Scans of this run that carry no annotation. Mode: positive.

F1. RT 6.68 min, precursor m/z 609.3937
strong (>30%): 609.394
medium (5-30%): 171.066 184.077
weak (<5%): 127.043 135.010 175.010 246.111 343.217

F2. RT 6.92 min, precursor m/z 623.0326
strong (>30%): 477.989 540.006 623.032
medium (5-30%): 289.947 331.955 351.958 393.970 413.978 415.976 455.989 457.983 475.992 541.013 558.016

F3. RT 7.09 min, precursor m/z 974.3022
strong (>30%): 353.264 644.017
medium (5-30%): 184.078 191.059 353.174 354.269 631.814 645.023
weak (<5%): 294.942 312.870 643.913 646.017

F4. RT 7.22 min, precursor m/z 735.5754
strong (>30%): 184.076 379.281
medium (5-30%): 380.283
weak (<5%): 381.287

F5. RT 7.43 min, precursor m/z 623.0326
strong (>30%): 477.991 540.005 558.019 623.033
medium (5-30%): 289.943 331.952 351.961 393.971 413.975 415.973 455.988 457.984 475.995 541.007

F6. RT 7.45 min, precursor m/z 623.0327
strong (>30%): 393.972 477.988 540.005 558.013 623.031
medium (5-30%): 289.942 331.959 351.961 413.979 415.968 455.984 457.979 475.994 541.010

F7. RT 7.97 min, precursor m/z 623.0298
strong (>30%): 477.986 540.006 558.015 623.031
medium (5-30%): 269.938 331.954 351.961 393.975 413.977 415.975 455.987 475.992 539.914 541.005

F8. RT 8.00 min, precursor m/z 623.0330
strong (>30%): 477.992 540.007 558.019 623.034
medium (5-30%): 125.997 331.957 351.961 353.961 393.968 413.974 415.973 455.988 475.998 541.013

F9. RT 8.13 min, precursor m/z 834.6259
strong (>30%): 184.078
medium (5-30%): 146.987 185.081 216.921 226.952 294.951 362.926 649.507 650.513 650.587 652.593 774.503 774.578 776.605

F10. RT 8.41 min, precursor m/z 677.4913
strong (>30%): 200.956 677.495
medium (5-30%): 135.005 158.962 201.957 218.914 270.977 336.919 337.093 675.535
weak (<5%): 171.067 200.918 282.270 561.257

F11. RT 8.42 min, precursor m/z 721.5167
strong (>30%): 721.526
medium (5-30%): 174.955 184.073 184.901 185.086 200.952 226.951 244.984 394.886
weak (<5%): 215.078 216.910 296.255 326.907 378.911

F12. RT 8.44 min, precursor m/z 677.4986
strong (>30%): 677.497
medium (5-30%): 135.006 184.079 200.920 200.953 226.948 336.936
weak (<5%): 158.970 171.073 218.924 270.974 320.862 674.434 675.521

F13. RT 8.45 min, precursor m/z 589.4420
strong (>30%): 589.445
medium (5-30%): 135.005 184.891 200.948 216.927 219.093 250.868 312.334 320.847 587.388

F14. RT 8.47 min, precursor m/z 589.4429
strong (>30%): 589.444
medium (5-30%): 184.896 252.874 320.866
weak (<5%): 111.042 184.073 188.075 199.108 200.953 252.970 320.832 352.783 366.970 463.321

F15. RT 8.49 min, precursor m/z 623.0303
strong (>30%): 477.988 540.005 558.016 623.030
medium (5-30%): 289.946 331.958 351.962 393.969 413.978 415.975 455.987 457.986 475.982 541.010

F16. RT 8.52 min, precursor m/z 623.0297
strong (>30%): 477.984 540.006 558.019 623.029
medium (5-30%): 289.948 331.947 353.958 393.971 413.978 415.976 455.986 457.977 475.992 541.012

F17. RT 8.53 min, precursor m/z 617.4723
strong (>30%): 128.962 146.014 158.968 184.883 226.950 287.942 335.205 351.960 393.961 413.980 477.997 539.950 539.992 558.038

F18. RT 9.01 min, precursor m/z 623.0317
strong (>30%): 477.993 540.010 558.015 623.037
medium (5-30%): 216.924 226.952 290.929 331.947 393.966 413.976 415.958 455.988 475.996 557.974

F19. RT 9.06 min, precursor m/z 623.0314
strong (>30%): 477.994 540.010 558.013 623.030
medium (5-30%): 216.926 226.955 331.953 351.965 393.966 413.984 415.977 455.991 475.993 476.995

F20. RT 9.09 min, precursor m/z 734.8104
strong (>30%): 158.967 184.074 226.952
medium (5-30%): 190.924 200.955 206.902 216.924 226.915 270.981 336.815 336.935 354.887 362.933 404.910

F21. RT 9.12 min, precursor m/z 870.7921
strong (>30%): 200.954 226.951
medium (5-30%): 135.007 158.966 216.924 270.967 294.915 320.864 326.904 336.930 362.927 420.892 430.912 462.873

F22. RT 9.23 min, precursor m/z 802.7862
strong (>30%): 184.077 226.954
medium (5-30%): 135.006 158.936 158.958 200.956 270.970 283.018 294.934 297.988 324.895 336.923 362.926 394.848

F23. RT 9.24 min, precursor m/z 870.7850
strong (>30%): 226.952
medium (5-30%): 158.969 162.048 200.951 270.971 296.918 326.900 327.905 336.928 362.900 362.937 430.914 489.250 545.027

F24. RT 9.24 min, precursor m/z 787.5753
strong (>30%): 184.075 226.951 787.566
medium (5-30%): 158.967 192.920 200.959 243.937 244.981 310.932 311.011 362.922 378.911 394.887 446.899

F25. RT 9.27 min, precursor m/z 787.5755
strong (>30%): 184.078 226.953
medium (5-30%): 158.966 185.082 200.956 216.926 244.985 294.935 352.887 362.926 446.811 598.848 785.583 787.576

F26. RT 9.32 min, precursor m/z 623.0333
strong (>30%): 216.930 226.952 455.987 475.990 477.979 540.003 558.013 623.029
medium (5-30%): 289.948 331.951 393.956 413.971 457.988 541.015

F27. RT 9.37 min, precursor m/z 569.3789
strong (>30%): 158.968 226.952
medium (5-30%): 160.049 184.884 200.941 226.876 245.094 294.955 342.943 457.239 569.385
weak (<5%): 295.078

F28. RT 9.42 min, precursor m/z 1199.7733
strong (>30%): 1199.771
weak (<5%): 226.961 272.879 294.912 400.831 561.507 634.864 660.788 692.846 702.877 796.768 1197.698 1197.781

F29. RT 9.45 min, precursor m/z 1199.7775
strong (>30%): 1199.783
medium (5-30%): 1197.763
weak (<5%): 226.944 390.926 422.858 446.835 488.872 730.316 731.411 882.668 1197.833

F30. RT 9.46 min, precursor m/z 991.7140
strong (>30%): 991.708
medium (5-30%): 226.955 362.940 420.881 472.880 514.852
weak (<5%): 217.198 302.919 309.272 336.925 656.782 989.213

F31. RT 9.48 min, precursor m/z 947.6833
strong (>30%): 947.675
medium (5-30%): 135.003 158.964 200.958 226.951 336.928 362.928 404.895
weak (<5%): 236.049 243.943 252.877 270.973 420.903 640.959

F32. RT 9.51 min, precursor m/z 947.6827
strong (>30%): 947.680
medium (5-30%): 158.973 200.960 216.922 226.952 270.973 294.935 336.913 472.894 540.885
weak (<5%): 135.007 146.984 406.942 883.781

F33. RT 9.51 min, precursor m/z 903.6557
strong (>30%): 903.655
medium (5-30%): 226.951 362.925
weak (<5%): 158.966 200.951 216.926 270.959 294.876 294.948 309.280 354.901 430.921 472.902 498.897

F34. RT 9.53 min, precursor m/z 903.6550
strong (>30%): 226.955 903.656
medium (5-30%): 158.970 294.943 362.927 430.913
weak (<5%): 200.943 216.923 284.902 294.896 297.999 362.877 498.869 901.580

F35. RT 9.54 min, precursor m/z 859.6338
strong (>30%): 859.631
medium (5-30%): 216.921 226.952 352.903 420.888
weak (<5%): 158.970 200.959 218.921 226.914 280.879 354.900 362.906 856.418 857.656

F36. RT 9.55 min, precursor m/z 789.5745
strong (>30%): 184.077 226.955
medium (5-30%): 140.075 158.963 175.027 200.955 202.960 243.947 244.982 270.981 311.940 326.900 352.898 787.617

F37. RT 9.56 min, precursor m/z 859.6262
strong (>30%): 859.632
medium (5-30%): 226.954
weak (<5%): 158.968 200.956 216.930 218.930 244.982 270.978 312.051 327.230 352.905 362.922 420.885 448.906

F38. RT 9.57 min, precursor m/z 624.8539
strong (>30%): 622.027
medium (5-30%): 158.969 216.926 226.953 413.980 475.996 477.992 539.939 540.008 558.025 623.033
weak (<5%): 200.951 289.941 455.968

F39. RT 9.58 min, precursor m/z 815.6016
strong (>30%): 815.602
medium (5-30%): 200.955 216.927 226.955
weak (<5%): 135.003 158.968 184.074 243.948 244.985 270.980 294.941 336.913 404.901 456.843

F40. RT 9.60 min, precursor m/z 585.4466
strong (>30%): 585.448
medium (5-30%): 158.971 175.037 176.069 184.890 216.919 226.951 242.852 243.948 529.385 530.388
weak (<5%): 319.222 340.897

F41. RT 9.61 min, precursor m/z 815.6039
strong (>30%): 815.601
medium (5-30%): 200.956 226.952 270.981
weak (<5%): 158.968 162.049 184.073 206.900 216.926 218.925 270.006 336.925 352.896 404.896

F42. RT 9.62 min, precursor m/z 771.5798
strong (>30%): 226.952 771.573
medium (5-30%): 158.969 294.942 362.927
weak (<5%): 158.926 184.074 200.954 216.927 227.941 228.962 294.859 430.914 769.527

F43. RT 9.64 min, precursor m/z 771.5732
strong (>30%): 226.953 771.574
medium (5-30%): 158.968 362.928
weak (<5%): 200.955 227.961 294.929 430.909

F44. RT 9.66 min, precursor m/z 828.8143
strong (>30%): 216.923 226.952
medium (5-30%): 158.971 200.956 218.921 294.943 352.896 362.903 362.934 404.920 410.821 420.882 430.906 488.873

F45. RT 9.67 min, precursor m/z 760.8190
strong (>30%): 158.971 216.925 226.953
medium (5-30%): 184.079 200.934 218.922 270.983 284.904 294.937 352.897 354.894 420.865 420.896 430.914

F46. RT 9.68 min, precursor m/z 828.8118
strong (>30%): 216.919 226.952
medium (5-30%): 158.972 200.940 200.958 218.899 218.925 270.971 294.934 352.854 352.899 362.924 420.887 430.914

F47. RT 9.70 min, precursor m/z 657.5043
strong (>30%): 657.503
medium (5-30%): 158.966 216.920 218.919 226.951 252.886 270.961
weak (<5%): 135.005 183.904 190.022 287.151 315.022 352.918 591.472

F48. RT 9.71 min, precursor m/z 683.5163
strong (>30%): 683.520
medium (5-30%): 158.970 216.924 226.952 243.941
weak (<5%): 135.008 163.052 258.894 276.967 343.873 557.361

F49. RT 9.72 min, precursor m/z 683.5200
strong (>30%): 683.520
medium (5-30%): 216.927 226.953
weak (<5%): 158.968 198.956 200.941 206.899 218.918 228.950 247.166 373.265 615.145

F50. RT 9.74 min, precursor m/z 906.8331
strong (>30%): 226.952 362.927 430.914
medium (5-30%): 135.005 158.968 200.956 216.926 227.955 294.943 295.948 498.874 566.881 567.903 904.665

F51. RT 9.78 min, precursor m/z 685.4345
strong (>30%): 685.435
weak (<5%): 683.522

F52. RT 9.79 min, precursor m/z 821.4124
strong (>30%): 685.435 686.440
medium (5-30%): 685.282 686.383 687.440
weak (<5%): 158.969 226.959 688.436

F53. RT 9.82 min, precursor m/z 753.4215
strong (>30%): 685.439 686.440
medium (5-30%): 158.971 218.921 226.957 686.341 687.443
weak (<5%): 216.916 495.274 551.329 615.504 616.505 726.457

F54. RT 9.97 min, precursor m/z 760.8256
strong (>30%): 216.924 226.955
medium (5-30%): 158.967 184.075 200.963 216.900 218.924 270.971 284.904 294.944 336.927 352.895 362.923 420.886

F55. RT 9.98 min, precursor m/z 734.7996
strong (>30%): 226.953
medium (5-30%): 134.997 158.969 200.953 216.926 218.925 227.958 233.085 256.963 270.984
weak (<5%): 226.896 270.964 326.996 362.917

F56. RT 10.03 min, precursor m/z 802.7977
strong (>30%): 226.954
medium (5-30%): 135.002 158.966 184.083 200.958 216.933 227.949 270.980 362.926 430.912 799.518 799.610 800.622
weak (<5%): 120.997

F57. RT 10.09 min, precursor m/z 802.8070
strong (>30%): 226.955
medium (5-30%): 138.092 158.970 184.077 200.954 226.909 227.956 270.968 294.933 362.928 394.869 460.860 463.191 800.636

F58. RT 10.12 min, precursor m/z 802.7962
strong (>30%): 226.954
medium (5-30%): 135.009 158.967 200.955 227.960 270.986 294.942 362.925 420.879 430.901 462.872
weak (<5%): 227.926 265.963 392.896

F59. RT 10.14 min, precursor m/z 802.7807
strong (>30%): 226.954
medium (5-30%): 158.972 184.076 200.959 216.918 270.978 294.945 324.880 362.924 488.791
weak (<5%): 227.956 394.888 430.880 430.912

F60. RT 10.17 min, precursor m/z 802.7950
strong (>30%): 158.969 226.954
medium (5-30%): 135.010 161.019 200.956 227.955 269.990 270.967 336.924 362.914 420.894 430.908 460.886 465.207

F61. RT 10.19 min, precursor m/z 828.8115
strong (>30%): 216.927 226.954
medium (5-30%): 158.968 200.959 217.940 218.926 294.947 352.898 354.895 362.919 369.863 420.885
weak (<5%): 227.955 430.911

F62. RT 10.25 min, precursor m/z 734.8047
strong (>30%): 158.966 226.952
medium (5-30%): 132.997 134.993 184.069 200.935 200.956 227.957 257.074 258.901 294.938 362.925 392.887 430.897

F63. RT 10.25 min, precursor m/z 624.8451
strong (>30%): 622.030
medium (5-30%): 158.971 216.925 226.952 477.997 539.938 540.007 621.918 623.032
weak (<5%): 289.949 413.986 415.978 541.014 558.022

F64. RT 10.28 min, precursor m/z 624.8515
strong (>30%): 226.955 622.032
medium (5-30%): 135.010 158.966 216.929 393.967 455.997 477.979 540.010 541.015 558.013 623.042
weak (<5%): 331.957 476.017

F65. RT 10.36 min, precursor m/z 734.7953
strong (>30%): 158.967 226.952
medium (5-30%): 106.990 200.953 259.972 260.958 270.971 294.936 362.923 430.906 566.900
weak (<5%): 123.099 135.012 692.514

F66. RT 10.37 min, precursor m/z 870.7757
strong (>30%): 226.953 362.922
medium (5-30%): 158.967 174.958 200.954 227.957 256.946 270.980 294.937 298.966 352.894 430.906 460.884
weak (<5%): 336.918

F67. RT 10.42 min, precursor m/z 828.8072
strong (>30%): 216.923 226.956
medium (5-30%): 158.970 200.956 218.928 270.977 284.884 294.945 352.893 354.879 362.924 422.841 488.874 493.089

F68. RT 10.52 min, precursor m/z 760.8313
strong (>30%): 216.924 226.953
medium (5-30%): 158.969 184.076 200.953 201.951 216.849 218.924 270.974 294.936 352.893 354.887 362.929 420.963

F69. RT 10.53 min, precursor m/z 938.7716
strong (>30%): 226.950 362.929
medium (5-30%): 158.964 159.969 200.947 227.960 270.978 294.944 326.909 362.898 420.887 430.897 460.866 498.903

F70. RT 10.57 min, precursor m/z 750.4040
strong (>30%): 709.383 710.386 711.381
medium (5-30%): 158.963 226.947 270.983 709.253 712.386
weak (<5%): 135.009 216.919 294.948 695.336 709.195 750.413

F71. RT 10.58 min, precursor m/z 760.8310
strong (>30%): 218.918 226.950
medium (5-30%): 158.962 184.078 200.958 216.928 270.993 284.987 294.925 294.953 316.221 352.892 420.848 420.895

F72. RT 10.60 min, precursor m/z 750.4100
strong (>30%): 709.383 710.395 711.384
medium (5-30%): 135.007 226.952 270.982 693.318 712.338 712.389
weak (<5%): 158.968 198.967 216.910 711.184

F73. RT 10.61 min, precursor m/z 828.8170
strong (>30%): 226.954
medium (5-30%): 158.968 200.950 216.923 218.926 243.943 270.984 286.027 336.907 336.934 352.891 354.902 362.929 420.894

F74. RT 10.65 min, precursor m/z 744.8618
strong (>30%): 200.955 226.952 270.980
medium (5-30%): 109.106 135.002 158.966 201.952 274.884 336.924 404.899
weak (<5%): 204.995 268.951 362.917 406.913

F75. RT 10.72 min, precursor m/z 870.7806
strong (>30%): 226.951
medium (5-30%): 158.964 200.957 256.966 270.959 294.939 324.839 336.920 362.919 430.909
weak (<5%): 172.965 216.926 227.959 460.879

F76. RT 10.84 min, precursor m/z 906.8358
strong (>30%): 226.954 362.925
medium (5-30%): 158.970 294.937 430.913 498.885
weak (<5%): 298.027 362.871 431.902

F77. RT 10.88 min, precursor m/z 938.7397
strong (>30%): 226.952 362.924
medium (5-30%): 200.945 226.878 226.921 270.975 294.937 336.917 354.893 392.910 412.940 430.918 465.206 566.895

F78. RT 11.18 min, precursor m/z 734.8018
strong (>30%): 158.965 226.951
medium (5-30%): 255.980 324.895 362.929 732.562
weak (<5%): 132.988 227.957 270.977 392.855 430.875 430.906 499.959

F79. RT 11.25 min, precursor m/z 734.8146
strong (>30%): 158.968 226.954
medium (5-30%): 135.006 226.905 256.954 294.937 362.925
weak (<5%): 127.084 156.999 162.056 200.947 204.047 327.237 380.968

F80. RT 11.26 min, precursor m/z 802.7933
strong (>30%): 158.969 226.954
medium (5-30%): 158.945 226.882 227.950 324.894 362.934 430.919 498.854

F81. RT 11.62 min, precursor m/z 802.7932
strong (>30%): 226.952
medium (5-30%): 157.094 158.947 158.971 226.905 256.968 294.942 313.011 362.919 430.919 670.626
weak (<5%): 186.978 498.922

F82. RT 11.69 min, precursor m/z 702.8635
strong (>30%): 158.968 226.953
medium (5-30%): 294.933 362.928
weak (<5%): 227.959 430.892

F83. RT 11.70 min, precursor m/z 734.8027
strong (>30%): 226.952
medium (5-30%): 158.971 270.945 294.936 312.039 314.999 324.896 342.896 362.935 459.900
weak (<5%): 175.953 270.981

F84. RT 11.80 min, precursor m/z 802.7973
strong (>30%): 226.953
medium (5-30%): 158.967 176.074 200.963 224.898 227.960 256.963 264.984 294.930 306.953 324.899 350.954 362.914 430.910

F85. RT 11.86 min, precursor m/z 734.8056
strong (>30%): 158.965 226.952
medium (5-30%): 136.013 176.077 227.945 255.977 260.933 294.936 324.951 324.986 362.928 446.966 529.000
weak (<5%): 281.109

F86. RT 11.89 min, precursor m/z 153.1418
strong (>30%): 153.143
medium (5-30%): 96.088 106.071 125.113
weak (<5%): 97.086 144.096

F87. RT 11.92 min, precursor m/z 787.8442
strong (>30%): 226.952
medium (5-30%): 124.095 135.006 158.967 175.041 176.066 184.069 243.934 244.986 270.980 311.937 312.009 362.870 362.926

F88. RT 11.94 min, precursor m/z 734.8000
strong (>30%): 226.953
medium (5-30%): 158.967 174.959 176.073 190.059 200.945 226.904 227.961 243.944 255.989 294.934 316.046 329.071 362.918

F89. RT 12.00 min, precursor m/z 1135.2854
strong (>30%): 226.955 1133.274 1135.284
medium (5-30%): 239.092 300.063 355.073 357.067 358.079 358.929 362.932 430.909 432.090 437.171 1133.121

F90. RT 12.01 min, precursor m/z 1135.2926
strong (>30%): 1133.277 1135.286
medium (5-30%): 158.965 200.955 226.956 294.936 299.056 355.069 356.068 358.073 362.922 429.101 447.907 1133.084

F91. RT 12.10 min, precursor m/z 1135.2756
strong (>30%): 1133.279 1135.279
medium (5-30%): 216.935 226.954 239.098 357.070 362.925 1133.109
weak (<5%): 158.963 167.064 200.954 300.065 355.071 357.046

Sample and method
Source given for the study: animalia
MS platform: maXis
Preparation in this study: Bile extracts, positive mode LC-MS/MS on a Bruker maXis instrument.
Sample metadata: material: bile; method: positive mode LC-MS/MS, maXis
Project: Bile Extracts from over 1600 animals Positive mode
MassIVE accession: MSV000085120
